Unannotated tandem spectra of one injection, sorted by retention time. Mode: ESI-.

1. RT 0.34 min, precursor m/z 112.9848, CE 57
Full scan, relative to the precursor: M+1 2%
68.995[1000]

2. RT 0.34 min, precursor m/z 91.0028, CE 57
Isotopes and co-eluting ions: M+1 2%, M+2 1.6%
52.895[829]
54.801[789]
59.079[893]
62.655[1000]

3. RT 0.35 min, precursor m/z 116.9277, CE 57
99.925[719]
100.925[44]
116.928[1000]

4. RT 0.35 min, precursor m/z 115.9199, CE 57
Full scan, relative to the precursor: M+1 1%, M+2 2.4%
87.146[52]
92.579[43]
99.925[747]
110.912[40]
115.920[1000]

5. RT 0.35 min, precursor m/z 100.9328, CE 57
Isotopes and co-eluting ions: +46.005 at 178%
59.648[180]
64.828[224]
74.311[203]
100.933[1000]

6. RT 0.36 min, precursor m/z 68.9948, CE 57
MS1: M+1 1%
66.155[30]
68.995[1000]

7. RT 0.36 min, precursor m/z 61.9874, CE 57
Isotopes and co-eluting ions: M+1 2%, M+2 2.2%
56.501[23]
61.987[1000]

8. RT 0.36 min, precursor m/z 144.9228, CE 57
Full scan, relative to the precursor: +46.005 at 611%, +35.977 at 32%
53.396[160]
99.404[170]
115.920[1000]
117.062[192]
121.567[187]
133.584[159]
137.734[181]

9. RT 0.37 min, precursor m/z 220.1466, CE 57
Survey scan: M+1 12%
148.052[147]
205.123[131]
220.147[1000]

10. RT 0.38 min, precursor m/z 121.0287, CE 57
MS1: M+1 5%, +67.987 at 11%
55.644[155]
70.332[130]
102.351[157]
121.029[1000]

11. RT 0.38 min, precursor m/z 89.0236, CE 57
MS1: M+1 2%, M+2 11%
64.696[457]
76.269[432]
89.023[1000]

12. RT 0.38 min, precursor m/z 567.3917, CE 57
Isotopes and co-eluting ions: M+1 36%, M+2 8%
160.815[861]
163.171[1000]
258.287[930]
415.048[874]

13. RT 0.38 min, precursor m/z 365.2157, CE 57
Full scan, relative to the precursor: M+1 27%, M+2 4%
61.915[56]
115.885[61]
148.052[788]
160.960[60]
179.017[104]
180.042[1000]
226.005[68]
365.215[185]

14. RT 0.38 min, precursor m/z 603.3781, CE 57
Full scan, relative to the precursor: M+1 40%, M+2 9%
101.050[746]
190.897[650]
246.233[623]
288.888[657]
424.213[750]
491.255[1000]

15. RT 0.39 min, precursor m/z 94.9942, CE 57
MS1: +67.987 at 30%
51.711[309]
52.822[302]
61.512[267]
75.162[304]
82.552[279]
94.994[1000]

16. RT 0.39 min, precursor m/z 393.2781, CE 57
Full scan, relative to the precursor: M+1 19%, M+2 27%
120.953[963]
339.809[957]
368.871[983]
372.341[997]
390.238[1000]

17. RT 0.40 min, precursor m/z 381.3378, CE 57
63.962[1000]
78.950[85]
178.051[94]
181.977[81]
206.757[124]
233.157[435]

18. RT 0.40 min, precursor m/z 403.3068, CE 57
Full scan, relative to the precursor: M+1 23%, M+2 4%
53.523[577]
54.456[585]
90.234[680]
103.629[663]
106.985[671]
118.919[621]
129.613[578]
302.564[1000]

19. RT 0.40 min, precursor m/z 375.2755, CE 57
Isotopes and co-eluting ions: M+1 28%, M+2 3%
50.541[881]
79.002[898]
128.953[1000]
172.644[865]

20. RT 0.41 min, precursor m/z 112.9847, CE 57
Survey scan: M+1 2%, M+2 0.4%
68.995[1000]
112.984[42]

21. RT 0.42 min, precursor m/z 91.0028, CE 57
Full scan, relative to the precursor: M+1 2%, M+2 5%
60.834[907]
63.025[867]
63.028[942]
72.814[936]
75.754[1000]

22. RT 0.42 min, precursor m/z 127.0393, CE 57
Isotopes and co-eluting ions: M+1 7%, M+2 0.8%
64.019[85]
83.049[1000]

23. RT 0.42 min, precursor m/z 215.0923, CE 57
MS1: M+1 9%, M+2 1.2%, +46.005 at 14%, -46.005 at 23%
57.034[429]
59.013[515]
71.013[385]
71.049[91]
73.028[116]
78.998[96]
87.008[133]
99.005[109]
113.060[229]
116.993[96]
125.096[108]
153.127[150]
169.159[168]
171.102[143]
195.009[107]
215.092[1000]

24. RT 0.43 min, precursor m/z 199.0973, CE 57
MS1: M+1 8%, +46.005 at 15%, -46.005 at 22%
57.033[47]
73.028[74]
137.096[46]
155.107[1000]
199.097[208]

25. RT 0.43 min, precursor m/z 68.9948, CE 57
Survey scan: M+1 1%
50.147[11]
50.590[11]
51.717[11]
52.186[12]
68.995[1000]

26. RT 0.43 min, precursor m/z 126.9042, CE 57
60.012[7]
83.049[8]
111.033[7]
126.904[1000]

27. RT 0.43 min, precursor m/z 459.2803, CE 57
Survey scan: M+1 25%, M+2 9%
87.097[269]
131.069[258]
209.001[262]
245.165[520]
401.301[268]
459.281[1000]

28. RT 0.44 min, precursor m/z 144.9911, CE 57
62.021[319]
80.995[817]
85.930[371]
100.934[346]
100.953[450]
115.920[1000]

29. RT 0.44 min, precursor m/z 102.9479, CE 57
84.132[388]
87.925[1000]
90.347[408]
100.880[361]

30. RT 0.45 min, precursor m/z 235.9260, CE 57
50.030[891]
65.597[770]
100.578[808]
117.580[793]
177.524[818]
228.229[1000]

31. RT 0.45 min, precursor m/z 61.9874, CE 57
61.987[1000]

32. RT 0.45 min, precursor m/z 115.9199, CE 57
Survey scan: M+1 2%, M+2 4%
99.925[875]
115.920[1000]

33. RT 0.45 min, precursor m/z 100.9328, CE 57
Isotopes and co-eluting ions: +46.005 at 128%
94.082[202]
100.933[1000]

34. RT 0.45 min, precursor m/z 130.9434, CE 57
58.938[47]
62.743[49]
63.620[47]
66.135[42]
85.555[50]
99.925[75]
115.920[1000]

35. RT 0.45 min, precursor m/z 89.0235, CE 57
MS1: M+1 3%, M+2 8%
56.375[285]
66.443[342]
83.595[290]
89.023[1000]

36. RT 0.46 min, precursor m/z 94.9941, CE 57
50.551[108]
51.479[98]
52.831[90]
64.863[101]
84.004[127]
94.994[1000]

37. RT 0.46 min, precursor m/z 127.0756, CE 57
62.652[843]
66.979[843]
110.886[1000]

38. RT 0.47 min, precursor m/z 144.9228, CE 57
52.133[237]
78.531[229]
92.536[261]
109.001[224]
115.920[1000]

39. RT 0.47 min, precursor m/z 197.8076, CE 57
53.998[54]
160.841[347]
162.838[1000]
197.807[594]

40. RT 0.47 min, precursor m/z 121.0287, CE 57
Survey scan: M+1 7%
51.651[111]
65.251[126]
92.621[104]
102.755[114]
121.028[1000]

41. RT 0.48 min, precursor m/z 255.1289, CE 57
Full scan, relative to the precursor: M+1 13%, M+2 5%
57.975[261]
66.009[703]
111.030[96]
127.931[62]
136.862[74]
143.003[463]
237.227[72]
255.128[1000]

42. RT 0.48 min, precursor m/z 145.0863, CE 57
59.013[717]
80.035[176]
99.080[264]
99.925[287]
108.972[191]
115.920[1000]
127.006[190]
145.086[238]

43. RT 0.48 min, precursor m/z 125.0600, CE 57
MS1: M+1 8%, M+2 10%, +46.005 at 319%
69.245[812]
76.447[798]
96.959[1000]
117.993[802]

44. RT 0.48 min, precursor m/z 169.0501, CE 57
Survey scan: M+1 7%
57.034[107]
122.893[150]
125.060[1000]
125.096[369]

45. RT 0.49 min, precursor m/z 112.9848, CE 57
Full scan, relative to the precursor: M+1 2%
68.995[1000]
112.985[47]

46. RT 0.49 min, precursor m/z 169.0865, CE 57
97.065[118]
122.893[114]
125.060[1000]
125.096[411]
158.837[90]
169.085[140]

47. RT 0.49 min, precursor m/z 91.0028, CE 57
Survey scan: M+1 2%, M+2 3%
55.412[1000]
59.840[942]

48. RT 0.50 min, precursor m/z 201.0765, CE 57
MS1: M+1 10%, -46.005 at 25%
57.034[789]
59.013[558]
73.028[190]
74.967[166]
99.044[531]
99.925[409]
103.002[184]
113.060[1000]
139.113[491]
153.944[194]
201.076[764]

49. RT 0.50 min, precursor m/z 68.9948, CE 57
59.505[29]
68.995[1000]

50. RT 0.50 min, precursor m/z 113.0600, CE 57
68.995[1000]

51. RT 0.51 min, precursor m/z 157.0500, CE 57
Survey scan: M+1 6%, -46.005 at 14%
59.013[309]
83.013[927]
113.060[1000]
146.857[299]

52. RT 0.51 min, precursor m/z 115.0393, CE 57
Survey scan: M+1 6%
68.994[633]
71.049[1000]
97.930[635]

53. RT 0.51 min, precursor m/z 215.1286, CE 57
57.034[202]
59.013[135]
73.068[87]
111.080[151]
125.096[427]
153.128[335]
171.102[966]
215.128[1000]

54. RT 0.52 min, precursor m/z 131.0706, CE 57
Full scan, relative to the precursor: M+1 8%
73.028[539]
84.004[356]
85.065[678]
131.071[1000]

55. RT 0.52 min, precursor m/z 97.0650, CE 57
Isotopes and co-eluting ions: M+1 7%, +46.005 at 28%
78.958[654]
97.065[1000]

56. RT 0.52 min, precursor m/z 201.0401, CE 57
57.034[103]
59.013[148]
74.900[116]
97.065[133]
99.044[112]
99.924[124]
111.080[207]
113.060[852]
137.096[275]
139.112[1000]
157.086[222]
157.124[137]
183.103[231]

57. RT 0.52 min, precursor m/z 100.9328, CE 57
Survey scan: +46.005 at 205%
57.034[1000]
92.010[213]
100.933[639]

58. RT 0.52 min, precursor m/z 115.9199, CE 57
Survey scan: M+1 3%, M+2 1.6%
70.257[52]
72.353[50]
74.882[48]
99.925[789]
115.920[1000]

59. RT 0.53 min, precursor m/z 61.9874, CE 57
61.987[1000]

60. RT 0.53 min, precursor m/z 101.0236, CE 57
57.034[1000]
61.038[68]
101.023[112]

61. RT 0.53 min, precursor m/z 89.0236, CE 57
63.023[452]
82.884[461]
89.024[1000]

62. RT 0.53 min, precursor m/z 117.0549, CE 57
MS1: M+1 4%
59.013[456]
73.028[89]
99.008[43]
99.925[1000]
100.925[60]
117.055[143]

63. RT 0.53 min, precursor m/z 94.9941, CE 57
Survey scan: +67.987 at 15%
60.180[200]
60.438[199]
76.969[265]
94.994[1000]

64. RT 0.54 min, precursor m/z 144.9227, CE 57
80.995[388]
86.528[273]
98.128[276]
115.920[1000]

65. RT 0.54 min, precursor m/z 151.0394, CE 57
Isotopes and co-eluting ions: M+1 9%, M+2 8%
50.461[109]
53.450[117]
64.672[125]
65.048[143]
68.365[127]
73.522[130]
93.593[139]
107.049[1000]
151.040[269]

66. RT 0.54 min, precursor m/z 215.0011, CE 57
57.034[398]
59.013[84]
84.891[85]
103.920[96]
111.081[98]
125.096[541]
153.091[235]
171.011[658]
171.102[1000]
204.043[72]

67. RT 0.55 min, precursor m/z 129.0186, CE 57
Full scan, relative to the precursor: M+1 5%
62.078[108]
68.995[99]
85.028[1000]
104.934[154]

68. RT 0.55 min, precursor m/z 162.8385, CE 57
118.992[201]
142.993[88]
162.838[1000]

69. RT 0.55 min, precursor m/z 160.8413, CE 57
84.041[71]
116.927[114]
160.842[1000]

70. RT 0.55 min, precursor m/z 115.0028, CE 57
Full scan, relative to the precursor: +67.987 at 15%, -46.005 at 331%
54.306[172]
67.589[175]
71.013[1000]
97.930[224]

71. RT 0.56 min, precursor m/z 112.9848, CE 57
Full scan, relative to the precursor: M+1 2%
68.995[1000]

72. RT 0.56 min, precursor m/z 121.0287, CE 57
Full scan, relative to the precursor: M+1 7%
63.322[133]
107.372[131]
121.028[1000]

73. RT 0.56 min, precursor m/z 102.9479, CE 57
51.650[908]
68.502[824]
78.043[892]
84.089[1000]
87.288[794]
87.525[854]
90.601[926]
98.288[838]

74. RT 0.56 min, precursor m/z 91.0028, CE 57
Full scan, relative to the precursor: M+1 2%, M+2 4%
54.548[802]
57.468[888]
58.790[839]
66.516[1000]
80.898[965]
82.199[871]

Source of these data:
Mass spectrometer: Thermo Q Exactive HF hybrid Orbitrap
Run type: blank
Title: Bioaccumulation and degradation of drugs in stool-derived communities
